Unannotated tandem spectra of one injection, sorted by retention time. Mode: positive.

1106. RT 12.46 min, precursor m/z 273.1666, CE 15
136.0766 50
137.1072 35
166.0815 20
175.0577 31
176.1436 21
186.0930 26
221.8033 25
252.1179 27
258.2002 27
273.1684 100

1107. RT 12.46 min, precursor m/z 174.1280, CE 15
104.0516 68
107.0587 45
121.0923 61
132.0790 52
132.0845 70
134.0711 59
143.0618 95
144.0840 100
145.0806 57
149.1064 64

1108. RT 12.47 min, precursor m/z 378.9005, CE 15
146.0608 70
162.0157 61
278.1387 61
322.1316 100
341.0657 100

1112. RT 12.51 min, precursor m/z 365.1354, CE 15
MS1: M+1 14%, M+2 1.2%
123.0936 28
162.0923 38
236.1342 100
247.1303 68
261.0520 38
261.1338 36
295.1640 30
323.2286 30

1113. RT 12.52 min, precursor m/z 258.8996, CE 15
106.0669 29
119.0595 22
148.0976 21
148.8622 100
149.1766 75
157.0775 20
175.0990 27
229.1387 17
234.1892 25
241.1101 22

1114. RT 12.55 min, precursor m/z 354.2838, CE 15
115.0870 67
125.0840 100
148.0865 44
174.0789 38
176.0684 42
222.9373 53
252.9663 51

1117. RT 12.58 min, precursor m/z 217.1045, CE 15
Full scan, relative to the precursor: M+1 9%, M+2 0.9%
106.0539 89
130.9263 89
137.0942 93
137.1133 93
146.0674 82
147.1193 82
160.0728 93
162.1056 96
184.0881 75
215.1221 100

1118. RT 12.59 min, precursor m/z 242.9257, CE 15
124.0900 60
132.0833 56
149.1055 100
158.0713 89
159.0768 69
159.0930 51
160.1144 58
162.1005 57
179.1310 56
211.0860 47

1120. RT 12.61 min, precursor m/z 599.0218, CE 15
106.9520 82
252.8793 76
345.1837 62
441.7299 82
532.7078 62
533.3294 62
551.3250 47
565.9958 100
566.6602 100
572.0005 71

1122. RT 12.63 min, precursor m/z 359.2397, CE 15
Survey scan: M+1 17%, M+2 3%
135.9712 10
149.1207 9
167.8329 9
176.0317 12
176.8113 10
211.9777 12
233.8716 8
258.9796 10
303.8886 9
359.2402 100

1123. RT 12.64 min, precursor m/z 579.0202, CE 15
218.0038 41
291.2285 30
323.2547 38
391.2302 41
494.7643 100
539.7473 46
549.4439 33
551.3194 50
565.2216 55
572.5806 32

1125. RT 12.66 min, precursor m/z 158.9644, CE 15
104.1047 51
115.0524 47
120.0566 100
121.0730 42
123.0803 42
127.0534 70
128.0484 38
129.0695 75
146.0717 92
157.0895 40

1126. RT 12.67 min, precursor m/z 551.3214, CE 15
112.8959 54
142.1239 65
194.9320 35
298.2711 56
298.3367 59
403.8844 75
408.3524 68
500.1893 62
527.6218 46
551.3226 100

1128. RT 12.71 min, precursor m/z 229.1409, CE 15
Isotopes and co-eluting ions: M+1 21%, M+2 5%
105.0448 64
132.0858 58
135.0915 72
146.0965 47
148.0844 43
168.0450 87
188.1185 100
213.2427 89
216.1492 49
229.1398 45

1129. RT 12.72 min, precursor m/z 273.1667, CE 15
132.0644 8
148.0872 16
161.0924 9
167.0622 8
173.1171 10
187.1238 11
201.1530 12
216.8378 13
262.1203 8
273.1681 100

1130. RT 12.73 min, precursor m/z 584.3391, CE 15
115.1059 58
251.1713 39
287.1539 48
360.1217 32
432.9171 32
540.7992 38
551.3298 52
551.6497 100
551.9824 100
558.3154 46

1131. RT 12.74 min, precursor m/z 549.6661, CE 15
124.9221 74
174.9392 64
254.8717 74
286.9815 77
395.3421 74
409.2010 55
507.2805 52
515.2698 100
533.4197 77

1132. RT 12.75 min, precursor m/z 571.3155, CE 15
202.9518 83
229.0226 100
267.8604 63
290.1518 54
301.7933 43
311.2802 57
387.0710 57
403.1052 40
462.7715 83
522.5717 66

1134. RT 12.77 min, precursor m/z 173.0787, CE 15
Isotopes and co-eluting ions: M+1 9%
101.0608 75
121.0525 56
124.8737 89
127.0543 58
144.0833 69
146.0657 89
153.1323 64
157.0896 75
159.1237 78
166.9768 100

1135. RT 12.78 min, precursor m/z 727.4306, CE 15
417.7153 37
451.2250 19
498.5931 25
499.2865 20
538.7783 20
589.9873 20
637.2216 28
642.7227 24
678.3719 38
727.4365 100

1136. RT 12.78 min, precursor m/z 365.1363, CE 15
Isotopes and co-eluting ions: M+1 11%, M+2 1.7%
167.2100 35
175.1214 35
227.0804 38
242.1410 33
285.9099 24
317.1581 40
318.1669 32
320.0381 100

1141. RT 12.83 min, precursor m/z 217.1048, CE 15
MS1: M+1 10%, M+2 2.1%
106.0666 56
115.0589 100
149.1889 67
155.9108 53
176.0917 55
176.1158 51
176.1197 58
190.0992 83
204.1441 53
217.1010 53

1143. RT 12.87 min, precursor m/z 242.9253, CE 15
123.0807 58
124.0861 94
132.0708 69
132.0792 46
148.1116 44
164.0918 100
187.0904 92
197.1159 55
202.2549 77
214.1583 83

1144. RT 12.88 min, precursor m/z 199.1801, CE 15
117.0339 38
119.0741 100
145.0759 32
152.0467 28
157.0896 35
171.0953 23
175.1252 47
181.1093 30
182.0704 32
184.1160 24

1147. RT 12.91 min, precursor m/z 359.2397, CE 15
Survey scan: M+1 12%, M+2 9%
114.0125 10
151.0996 10
234.2328 13
271.7501 12
290.3453 12
300.0924 10
310.7223 9
321.8457 13
355.3633 10
359.2395 100

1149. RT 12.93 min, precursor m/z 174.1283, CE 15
121.0748 83
132.0837 57
133.0833 100
135.0926 60
137.1089 54
141.0691 66
144.0832 54
157.0405 69
159.0929 56
160.0878 49

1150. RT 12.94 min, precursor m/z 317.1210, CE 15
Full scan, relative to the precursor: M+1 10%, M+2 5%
133.0884 29
169.0886 25
177.0092 26
188.1418 20
190.1579 20
201.1135 19
227.0999 21
239.1836 15
281.1649 26
317.1204 100

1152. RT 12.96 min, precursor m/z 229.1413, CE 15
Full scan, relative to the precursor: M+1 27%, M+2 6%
105.0624 62
120.0880 76
123.0812 67
130.0650 64
135.9425 100
148.0892 79
176.8210 65
211.2165 84
220.8635 64
229.1417 65

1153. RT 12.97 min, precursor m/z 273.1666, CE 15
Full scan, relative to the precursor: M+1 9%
133.0763 28
135.1029 43
139.8513 22
181.0863 32
184.2284 22
189.1136 34
189.1360 24
201.0496 38
201.0662 29
273.1659 100

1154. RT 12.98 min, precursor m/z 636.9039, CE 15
106.9520 68
199.1217 56
212.9736 68
261.0556 50
292.8868 60
370.3497 56
571.7390 56
582.8871 100
591.3217 80
623.4107 54

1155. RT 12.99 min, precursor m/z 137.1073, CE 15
109.0123 75
110.0830 56
120.0776 54
121.0902 100
122.0683 61
122.0929 64
137.1049 96

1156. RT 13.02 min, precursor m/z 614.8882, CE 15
114.8942 100
158.9659 67
175.1502 60
221.0873 38
255.2369 48
292.9349 48
344.9612 43
364.9308 48
370.0107 38
477.8919 52

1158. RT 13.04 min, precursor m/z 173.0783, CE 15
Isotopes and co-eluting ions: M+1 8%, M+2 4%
119.0643 48
124.1002 56
129.8508 52
132.0691 90
132.0803 100
153.0255 76
154.0867 66
160.0868 64
161.0937 88
168.9245 80

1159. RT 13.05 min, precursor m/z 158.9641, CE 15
102.0323 45
116.0574 72
117.0589 45
119.0595 65
132.0691 70
143.0718 64
145.0403 52
146.0810 100
146.0856 30

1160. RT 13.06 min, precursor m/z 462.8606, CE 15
106.9514 100
191.0329 32
213.1617 32
235.1149 27
258.8177 30
333.1889 38
378.7206 64
398.1794 39
399.1744 69
431.2455 36

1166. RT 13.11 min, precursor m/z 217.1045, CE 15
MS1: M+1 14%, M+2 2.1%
102.0434 40
107.0729 46
132.0666 94
134.0068 60
150.0348 100
154.0624 46
164.0796 43
173.0593 60
175.0559 43
204.1029 66

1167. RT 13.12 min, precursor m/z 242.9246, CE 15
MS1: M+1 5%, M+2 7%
118.0409 29
124.0878 100
137.0839 44
161.0838 34
171.1042 28
172.0845 27
172.1119 26
174.1234 61
200.0943 30
208.0206 30

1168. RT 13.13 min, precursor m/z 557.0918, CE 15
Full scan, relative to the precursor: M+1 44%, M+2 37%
158.9634 96
171.1358 39
284.8232 32
312.1131 78
410.8612 35
434.1171 33
471.4622 64
497.2755 54
534.2015 41
557.0955 100

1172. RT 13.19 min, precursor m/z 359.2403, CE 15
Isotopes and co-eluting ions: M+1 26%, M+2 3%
207.0198 14
224.0274 11
239.1079 8
253.1228 7
261.1268 8
279.3024 9
286.1812 15
327.9674 8
342.1718 16
359.2433 100

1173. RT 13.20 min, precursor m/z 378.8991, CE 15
168.9853 38
175.0693 49
176.0888 51
179.1167 57
184.8925 89
190.0928 51
200.2391 51
224.1420 84
339.2478 100
343.1435 51

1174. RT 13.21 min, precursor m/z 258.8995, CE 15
116.0572 42
146.0603 67
149.0813 42
158.0845 96
159.0900 40
174.1029 100
175.1228 40
189.1135 50
205.0773 40
206.0991 48

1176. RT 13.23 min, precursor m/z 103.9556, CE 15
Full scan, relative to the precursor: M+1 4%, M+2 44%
100.4982 51
101.0908 35
101.4858 38
101.5538 45
101.5901 67
102.4133 100

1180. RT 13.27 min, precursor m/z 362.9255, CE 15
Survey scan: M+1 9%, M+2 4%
144.0799 82
158.9619 59
173.1199 74
179.1236 61
225.1362 82
237.1147 100
249.2357 50
261.1692 77
287.1446 56
330.3846 74

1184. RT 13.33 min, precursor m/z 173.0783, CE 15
104.0500 100
122.0665 55
128.1422 92
130.0675 95
145.0753 78
147.0767 52
157.0759 72
159.0785 92
159.1013 69
170.9875 55

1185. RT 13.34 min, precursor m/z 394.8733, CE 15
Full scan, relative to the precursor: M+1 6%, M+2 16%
118.0886 34
124.0875 26
146.0732 27
148.0874 100
172.0881 38
189.1191 30
230.1382 40
231.1261 95
272.1500 52
273.1821 29

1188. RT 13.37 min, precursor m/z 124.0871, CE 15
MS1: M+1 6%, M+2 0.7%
103.0792 19
106.9547 25
109.0603 23
115.8831 23
116.0549 25
116.9603 44
118.0824 40
121.8736 21
122.0056 21
124.0867 100

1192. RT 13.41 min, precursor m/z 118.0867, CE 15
101.9230 100

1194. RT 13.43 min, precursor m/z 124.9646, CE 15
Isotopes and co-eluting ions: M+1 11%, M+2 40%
100.4413 42
103.2956 27
105.6389 40
106.5133 43
107.4774 84
111.6015 30
113.6653 44
118.2501 30
120.4594 100
121.0976 48

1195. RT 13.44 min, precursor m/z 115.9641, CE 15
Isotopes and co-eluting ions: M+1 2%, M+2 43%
107.9403 100

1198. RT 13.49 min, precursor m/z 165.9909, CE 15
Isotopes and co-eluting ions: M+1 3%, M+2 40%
122.0061 46
125.0813 78
126.9828 37
127.9748 100
151.0257 39

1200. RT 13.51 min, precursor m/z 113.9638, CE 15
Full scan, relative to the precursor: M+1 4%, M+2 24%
103.1709 100
110.8881 84

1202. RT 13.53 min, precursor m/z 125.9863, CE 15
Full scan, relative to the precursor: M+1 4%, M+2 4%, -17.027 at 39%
113.6390 100
118.3428 42
119.4064 58

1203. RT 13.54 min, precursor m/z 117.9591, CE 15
118.0850 100

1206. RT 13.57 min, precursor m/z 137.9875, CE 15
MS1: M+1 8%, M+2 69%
100.9572 69
108.9590 47
111.9967 100
124.8761 71
126.0978 44

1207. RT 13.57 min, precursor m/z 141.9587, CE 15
103.1043 70
104.0088 53
135.4578 100

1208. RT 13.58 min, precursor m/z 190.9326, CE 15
105.9614 45
108.9622 64
114.9557 100
132.9018 97
135.0419 58
136.0980 91

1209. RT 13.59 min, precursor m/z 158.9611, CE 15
103.4579 57
117.9588 100
121.9578 47
132.0462 45
147.2293 48

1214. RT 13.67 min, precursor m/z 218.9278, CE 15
118.9211 55
120.9533 49
128.0625 82
133.0229 36
136.9279 44
148.9898 60
171.8726 55
198.9372 100
204.0686 39
205.0867 31

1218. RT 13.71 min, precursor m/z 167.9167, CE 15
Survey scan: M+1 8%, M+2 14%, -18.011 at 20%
109.0753 21
112.9538 18
112.9592 15
113.9630 9
125.9565 9
130.9644 13
130.9685 6
152.0554 19
152.8511 100

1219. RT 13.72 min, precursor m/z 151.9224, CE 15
106.6421 12
112.2956 20
113.9637 100

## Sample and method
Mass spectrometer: Waters SYNAPT G2-S
